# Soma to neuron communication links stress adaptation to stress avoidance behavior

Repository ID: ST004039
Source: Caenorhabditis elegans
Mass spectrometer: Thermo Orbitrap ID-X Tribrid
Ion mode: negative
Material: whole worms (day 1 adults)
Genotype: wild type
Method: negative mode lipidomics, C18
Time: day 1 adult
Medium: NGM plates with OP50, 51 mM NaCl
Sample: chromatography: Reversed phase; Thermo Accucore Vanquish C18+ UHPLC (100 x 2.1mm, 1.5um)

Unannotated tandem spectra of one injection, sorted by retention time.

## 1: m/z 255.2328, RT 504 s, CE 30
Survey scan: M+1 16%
#MZ	intensity
87.0085	1
255.2325	100

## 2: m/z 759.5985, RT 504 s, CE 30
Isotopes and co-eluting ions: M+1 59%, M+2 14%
#MZ	intensity
277.2188	12
279.2345	52
303.2332	75
305.2488	100
685.5306	14

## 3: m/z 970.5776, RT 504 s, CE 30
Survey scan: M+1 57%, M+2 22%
#MZ	intensity
125.9002	4
141.0169	100
242.2542	4
418.0725	3
440.1470	4

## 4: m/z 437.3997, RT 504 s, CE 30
#MZ	intensity
59.0139	27
169.8871	23
170.1039	25
437.3974	100

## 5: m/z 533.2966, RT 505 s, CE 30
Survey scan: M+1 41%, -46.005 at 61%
#MZ	intensity
59.0142	91
75.0661	65
97.0664	55
113.0608	100
325.6720	59
441.1328	55
526.3538	61

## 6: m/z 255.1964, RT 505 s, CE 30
#MZ	intensity
87.0084	7
255.1973	100

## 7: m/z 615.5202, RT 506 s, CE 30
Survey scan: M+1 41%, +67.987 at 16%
#MZ	intensity
199.9324	86
261.2156	100
398.3774	83
491.1829	87

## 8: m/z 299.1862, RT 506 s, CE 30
#MZ	intensity
59.0139	66
87.0087	77
121.9434	45
299.1890	100

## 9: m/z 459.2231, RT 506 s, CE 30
#MZ	intensity
59.0138	100
64.0030	20
74.9035	19
258.2882	24
459.2293	52

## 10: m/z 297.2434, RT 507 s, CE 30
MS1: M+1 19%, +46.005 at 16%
#MZ	intensity
119.1375	4
297.2438	100

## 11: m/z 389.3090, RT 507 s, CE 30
#MZ	intensity
59.0138	100
80.4388	6
87.0086	9
98.2236	6
181.8461	7

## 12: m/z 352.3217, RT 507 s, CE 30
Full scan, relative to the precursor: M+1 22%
#MZ	intensity
110.1859	14
184.7714	16
189.1605	16
352.3211	100

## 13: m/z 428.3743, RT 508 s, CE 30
#MZ	intensity
59.0139	100
82.9367	21
137.5763	20
165.4114	21
208.3970	24
313.3293	25

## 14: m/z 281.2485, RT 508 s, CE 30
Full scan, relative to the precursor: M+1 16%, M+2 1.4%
#MZ	intensity
50.9259	1
281.2486	100

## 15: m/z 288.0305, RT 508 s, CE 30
#MZ	intensity
59.0138	100
185.9631	5
203.9726	10
227.9728	14
228.9801	4

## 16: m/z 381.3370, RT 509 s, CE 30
#MZ	intensity
50.3002	11
62.8002	11
90.7537	13
113.1487	12
113.3157	11
124.3416	13
159.6069	12
183.7078	12
322.7285	12
381.3409	100

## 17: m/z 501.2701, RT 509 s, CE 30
#MZ	intensity
59.0140	100
78.4392	42
87.0098	42
153.4406	36
182.5559	42
208.6162	42

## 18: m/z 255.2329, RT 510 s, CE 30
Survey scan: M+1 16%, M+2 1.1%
#MZ	intensity
87.0085	1
255.2324	100

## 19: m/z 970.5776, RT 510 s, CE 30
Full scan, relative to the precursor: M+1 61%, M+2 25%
#MZ	intensity
141.0168	100
148.5047	5
183.7502	4
265.5143	4
305.2491	5
311.4525	4

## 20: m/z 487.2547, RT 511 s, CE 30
#MZ	intensity
59.0138	100
64.5090	27
65.4146	28
69.5257	27
100.6328	29
146.0052	26
151.2526	31
401.5196	25

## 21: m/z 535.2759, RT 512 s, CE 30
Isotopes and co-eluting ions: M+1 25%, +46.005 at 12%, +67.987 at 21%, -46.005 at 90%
#MZ	intensity
59.0138	100
138.0172	62
174.1813	66
182.9721	55
424.2979	61

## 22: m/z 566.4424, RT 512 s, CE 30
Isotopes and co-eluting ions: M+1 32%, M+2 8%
#MZ	intensity
99.0086	100

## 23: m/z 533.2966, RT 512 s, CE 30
#MZ	intensity
59.0137	100
99.0454	55
136.1137	51
350.8732	50
484.0840	56
515.5684	62

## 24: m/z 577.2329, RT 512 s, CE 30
#MZ	intensity
78.8895	40
188.0743	40
473.8559	40
493.1382	63
552.9365	44
561.2011	100

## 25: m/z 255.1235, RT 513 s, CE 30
#MZ	intensity
63.9538	77
255.1250	100

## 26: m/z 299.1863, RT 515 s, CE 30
#MZ	intensity
59.0139	80
87.0092	59
113.0615	33
263.3217	31
299.1887	100

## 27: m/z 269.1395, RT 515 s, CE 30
#MZ	intensity
78.0315	100

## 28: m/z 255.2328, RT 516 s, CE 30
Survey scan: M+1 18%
#MZ	intensity
87.0086	1
255.2325	100

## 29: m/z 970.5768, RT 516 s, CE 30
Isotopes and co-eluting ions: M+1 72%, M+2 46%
#MZ	intensity
129.9900	7
141.0170	100
229.7562	8

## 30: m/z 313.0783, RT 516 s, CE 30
#MZ	intensity
59.0139	100
87.0091	24
91.0222	74

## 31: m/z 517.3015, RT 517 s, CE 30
#MZ	intensity
59.0139	100
97.0653	59
113.0609	58
160.1750	48
207.1950	51

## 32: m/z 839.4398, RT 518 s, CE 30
#MZ	intensity
168.0432	9
224.0700	6
275.2017	100
276.2050	40
277.2173	55
278.2204	23
279.2328	31
280.2368	13
281.2486	97
282.2520	40
301.1662	39
303.2346	5
304.2349	4
504.3096	4
506.3249	6
507.3269	4
764.5212	16
765.5278	37

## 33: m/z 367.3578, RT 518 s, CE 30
#MZ	intensity
61.0599	100
101.8048	78

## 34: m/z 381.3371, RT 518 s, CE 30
#MZ	intensity
50.8668	12
57.2562	12
62.2954	14
65.5267	13
203.5964	14
249.3077	14
337.0728	14
381.3398	100

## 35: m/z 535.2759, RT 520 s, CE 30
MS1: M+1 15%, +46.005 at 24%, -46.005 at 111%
#MZ	intensity
59.0139	100
99.0455	45
118.0833	43
381.2355	54

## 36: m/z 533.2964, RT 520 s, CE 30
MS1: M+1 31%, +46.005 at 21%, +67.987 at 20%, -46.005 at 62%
#MZ	intensity
59.0139	100
72.0118	45
104.1043	43
145.0510	55
329.8900	45

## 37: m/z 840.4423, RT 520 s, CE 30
#MZ	intensity
168.0437	9
224.0694	8
275.2013	100
276.2050	85
277.2131	22
278.2206	15
279.2333	13
280.2368	11
281.2097	6
281.2486	94
282.2520	61
283.2567	13
289.2160	6
301.1659	33
302.1683	24
507.3281	8
765.5287	29
766.5311	29

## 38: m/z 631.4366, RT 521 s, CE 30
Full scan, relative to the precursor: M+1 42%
#MZ	intensity
207.1391	100
207.1617	11
311.3211	9
553.0482	7

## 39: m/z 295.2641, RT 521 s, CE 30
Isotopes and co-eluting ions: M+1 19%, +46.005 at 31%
#MZ	intensity
189.1687	13
295.2642	100

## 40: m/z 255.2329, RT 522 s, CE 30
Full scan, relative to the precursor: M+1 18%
#MZ	intensity
87.0086	1
255.2325	100

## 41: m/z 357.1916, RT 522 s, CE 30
#MZ	intensity
59.0139	100
59.0199	30
65.0196	32
87.0092	49
89.0986	35
98.9236	29
143.0706	40
175.9296	28
357.1887	58

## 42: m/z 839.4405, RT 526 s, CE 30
#MZ	intensity
168.0436	6
224.0694	5
231.2129	5
253.2171	6
267.2334	3
275.2015	100
276.2051	45
277.2154	3
281.2486	55
282.2520	23
289.2167	7
290.2207	4
301.1662	8
303.2320	3
506.3243	6
507.3276	5
764.5229	11
765.5260	26

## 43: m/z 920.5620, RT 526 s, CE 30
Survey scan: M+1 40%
#MZ	intensity
141.0170	100
245.7579	15
352.3621	16
409.7076	18
613.1633	16
904.4874	17

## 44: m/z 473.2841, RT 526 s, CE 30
#MZ	intensity
59.0138	28
85.0620	9
87.0089	21
473.2820	100

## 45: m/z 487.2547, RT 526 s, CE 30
#MZ	intensity
59.0140	100
87.0085	29
97.9810	31
126.0035	28
276.0525	30
312.8477	26
320.9268	27

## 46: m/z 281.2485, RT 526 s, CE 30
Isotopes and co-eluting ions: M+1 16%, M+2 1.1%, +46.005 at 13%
#MZ	intensity
237.1864	1
281.2486	100

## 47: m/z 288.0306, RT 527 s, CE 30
#MZ	intensity
59.0138	100
177.7984	2
185.9631	4
203.9728	11
227.9734	15
228.9809	5

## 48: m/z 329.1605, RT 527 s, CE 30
#MZ	intensity
59.0138	100
87.0092	39
120.9074	23
143.0718	33
329.1582	71

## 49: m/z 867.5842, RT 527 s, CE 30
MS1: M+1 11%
#MZ	intensity
119.1254	10
265.1859	11
279.2328	70
280.2370	70
281.2392	33
282.2423	15
303.2337	57
304.2360	100
305.2397	57
306.2460	16
353.4202	10
574.5449	10
586.6719	11
792.5602	12
793.5518	46

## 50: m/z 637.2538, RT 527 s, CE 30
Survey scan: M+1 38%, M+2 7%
#MZ	intensity
182.0544	8
183.9985	8
189.9895	9
493.1404	62
494.1417	12
561.2015	100
562.2032	19
577.2335	67
578.2319	15

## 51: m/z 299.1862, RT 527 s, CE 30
#MZ	intensity
59.0137	58
87.0091	40
97.9156	26
113.0605	30
299.1891	100

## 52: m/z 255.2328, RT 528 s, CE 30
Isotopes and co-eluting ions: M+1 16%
#MZ	intensity
87.0085	1
255.2326	100

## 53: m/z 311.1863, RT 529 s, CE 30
#MZ	intensity
223.2076	100

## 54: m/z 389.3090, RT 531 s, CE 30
#MZ	intensity
59.0137	100
73.0301	8
87.0088	13
270.2083	7

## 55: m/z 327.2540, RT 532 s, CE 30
#MZ	intensity
59.0139	25
327.2555	100

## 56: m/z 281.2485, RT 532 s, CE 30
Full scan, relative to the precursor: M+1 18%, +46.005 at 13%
#MZ	intensity
237.1853	1
281.2487	100

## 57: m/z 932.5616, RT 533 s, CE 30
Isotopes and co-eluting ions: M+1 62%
#MZ	intensity
141.0168	100
342.3383	4
468.5446	5
831.2901	6

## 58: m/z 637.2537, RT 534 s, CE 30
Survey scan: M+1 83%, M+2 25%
#MZ	intensity
84.0365	17
493.1393	67
561.1951	100
577.2349	58

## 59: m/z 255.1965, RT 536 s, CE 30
#MZ	intensity
57.0346	5
255.1970	100

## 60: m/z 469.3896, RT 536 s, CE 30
#MZ	intensity
56.0668	27
59.0137	66
75.0088	100
393.3737	70
436.3083	32
464.1036	28

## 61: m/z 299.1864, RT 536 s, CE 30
#MZ	intensity
59.0139	78
87.0085	65
99.0451	34
158.8244	28
280.9931	25
299.1895	100

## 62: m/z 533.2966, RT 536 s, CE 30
#MZ	intensity
59.0138	100
133.8849	84
181.8275	91
206.2212	78
349.1842	82
388.0092	81

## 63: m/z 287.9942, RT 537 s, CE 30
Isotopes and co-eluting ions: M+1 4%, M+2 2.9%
#MZ	intensity
59.0138	100
185.9629	5
203.9740	8
227.9733	14

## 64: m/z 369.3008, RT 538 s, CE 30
#MZ	intensity
59.0139	100
61.4523	50
72.5599	51
88.1370	56
110.8826	65
169.7758	54
203.6039	59

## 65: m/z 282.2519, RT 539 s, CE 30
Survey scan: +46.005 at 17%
#MZ	intensity
142.6272	6
265.6740	6
273.3873	6
282.2527	100

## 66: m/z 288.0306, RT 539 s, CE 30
#MZ	intensity
59.0138	100
138.0029	2
185.9633	4
203.9730	11
227.9727	13
228.9820	4

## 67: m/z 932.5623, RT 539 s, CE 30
#MZ	intensity
141.0168	100
301.2191	8
303.1056	7
815.7399	9

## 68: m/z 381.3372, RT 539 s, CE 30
#MZ	intensity
89.1239	14
114.9963	17
117.0014	13
146.1713	16
192.9638	14
381.3318	100

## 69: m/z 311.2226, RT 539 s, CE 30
#MZ	intensity
180.8842	31
311.2230	100

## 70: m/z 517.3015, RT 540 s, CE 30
#MZ	intensity
59.0137	100
71.0139	39
97.0663	40
112.9855	35
207.1951	31
226.2862	32
261.7361	34
278.0372	35

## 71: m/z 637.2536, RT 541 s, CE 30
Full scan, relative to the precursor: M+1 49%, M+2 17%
#MZ	intensity
78.0188	24
219.8490	20
493.1401	54
543.2981	19
561.2005	100
577.2327	94

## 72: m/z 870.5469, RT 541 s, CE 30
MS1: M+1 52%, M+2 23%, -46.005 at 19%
#MZ	intensity
112.1508	11
141.0170	100
219.8631	10
305.0459	10
410.2407	11

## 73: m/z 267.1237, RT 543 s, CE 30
#MZ	intensity
102.2449	100

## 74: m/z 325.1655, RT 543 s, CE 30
#MZ	intensity
59.0137	100
